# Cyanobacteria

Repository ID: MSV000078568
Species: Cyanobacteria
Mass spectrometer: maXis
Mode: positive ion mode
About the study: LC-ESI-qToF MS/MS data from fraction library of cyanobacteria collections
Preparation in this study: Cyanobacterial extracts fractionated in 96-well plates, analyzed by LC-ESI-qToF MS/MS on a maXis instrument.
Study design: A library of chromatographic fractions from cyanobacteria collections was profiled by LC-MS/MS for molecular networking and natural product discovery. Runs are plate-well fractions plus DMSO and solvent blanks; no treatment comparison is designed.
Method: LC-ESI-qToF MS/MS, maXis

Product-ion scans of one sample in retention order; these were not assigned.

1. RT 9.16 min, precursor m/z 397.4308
395.1689	100
390.2701	76
286.3127	74
380.2370	73
374.6589	62
375.7921	61
275.2407	57
317.0716	56
98.0375	55
314.2471	52
356.1789	52
362.1784	52
331.2137	51
394.7440	51
106.9471	50
218.7933	50
386.2121	50
124.9234	49

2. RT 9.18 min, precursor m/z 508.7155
352.2617	100
470.7608	95
268.3097	91
491.4375	88
354.1801	86
313.2671	84
467.5414	81
227.9490	79
450.4989	79
256.2969	77
436.3734	77
455.7423	77
456.4902	77
442.1967	75
466.3504	75
486.4044	74
112.0836	72
154.9639	72

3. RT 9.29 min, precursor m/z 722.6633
469.2695	100
719.4805	92
497.3128	85
285.2374	65
561.4498	56
313.2728	48
434.2423	46
226.9485	44
362.9244	41
562.4589	40
241.1959	38
203.0499	37
217.2008	34
720.4973	34
147.1101	33
249.1546	33
688.2804	33
248.2227	32

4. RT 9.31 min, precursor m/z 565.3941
503.2443	100
521.2550	93
226.9515	81
362.9271	67
475.2510	47
504.2359	45
422.2268	41
537.2374	40
563.4106	37
436.2339	36
158.9637	35
485.2074	35
452.2110	32
493.2628	30
522.2595	30
430.9160	30
546.5381	29
420.2362	27

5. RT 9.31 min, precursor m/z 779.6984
469.2738	100
226.9493	88
541.3016	86
761.4895	53
555.3198	49
652.4161	48
583.3285	48
301.0893	45
430.9217	43
315.1989	42
401.1320	41
542.3019	41
371.1668	38
243.0836	37
569.3233	36
285.2430	33
349.2367	33
561.3549	32

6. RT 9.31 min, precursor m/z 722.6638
497.3116	100
719.4967	81
469.2634	56
469.2905	53
286.2475	38
563.4531	34
469.2757	34
466.5355	32
259.2032	29
524.8484	28
158.9599	27
434.2521	26
151.0850	26
161.1276	26
185.0388	26
615.4702	26
174.1527	25
682.5614	25

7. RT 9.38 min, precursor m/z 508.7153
306.8932	100
506.3005	92
381.7162	83
256.2999	73
441.3098	67
286.9962	65
356.9186	65
371.1428	63
374.8819	60
226.9568	59
253.1117	55
448.2152	52
325.2654	51
228.9563	49
305.1776	49
204.1826	48
363.7967	48
467.8079	48

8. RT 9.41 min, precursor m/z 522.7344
270.3167	100
271.3165	46
158.9622	40
233.9722	38
520.5769	38
381.2615	36
474.8359	36
285.2427	36
493.8794	36
509.3918	34
352.2988	33
489.4850	33
330.7283	32
306.9146	31
333.2988	31
419.9561	31
270.2392	30
405.3091	30

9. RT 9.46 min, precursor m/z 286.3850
284.2935	100
268.3018	35
211.2083	28
220.9308	28
244.9893	23
284.3269	23
218.9231	21
220.9562	21
111.1169	20
137.1374	20
155.1872	20
179.0552	19
233.1305	19
193.1954	18
266.2965	18
213.8508	17
221.0568	17

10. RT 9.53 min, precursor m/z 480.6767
478.2617	100
478.2275	63
478.5230	48
478.1767	41
371.1548	37
165.1272	34
269.1580	34
395.3611	33
478.0592	33
478.3204	33
117.0908	31
212.0649	31
477.8635	31
120.0787	30
242.2839	30
419.8996	30
442.3393	30
461.3626	30

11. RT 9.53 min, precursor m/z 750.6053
709.3808	100
711.3792	58
710.3826	38
693.3425	16
712.3828	15
495.2809	9
133.0853	9
713.3849	8
427.2543	8
523.3300	8
239.0921	7
469.2711	7
612.4284	7
544.9160	7
748.8525	7
397.2663	7
748.4758	7
162.0986	6

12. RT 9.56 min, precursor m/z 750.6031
709.3810	100
711.3811	71
710.3848	34
712.3878	22
653.3782	15
385.2354	10
746.8588	9
344.9953	8
236.1416	8
220.2114	8
274.0077	7
664.8273	7
695.3395	7
189.1567	7
226.9505	7
259.1977	7
713.3878	7
189.1266	7
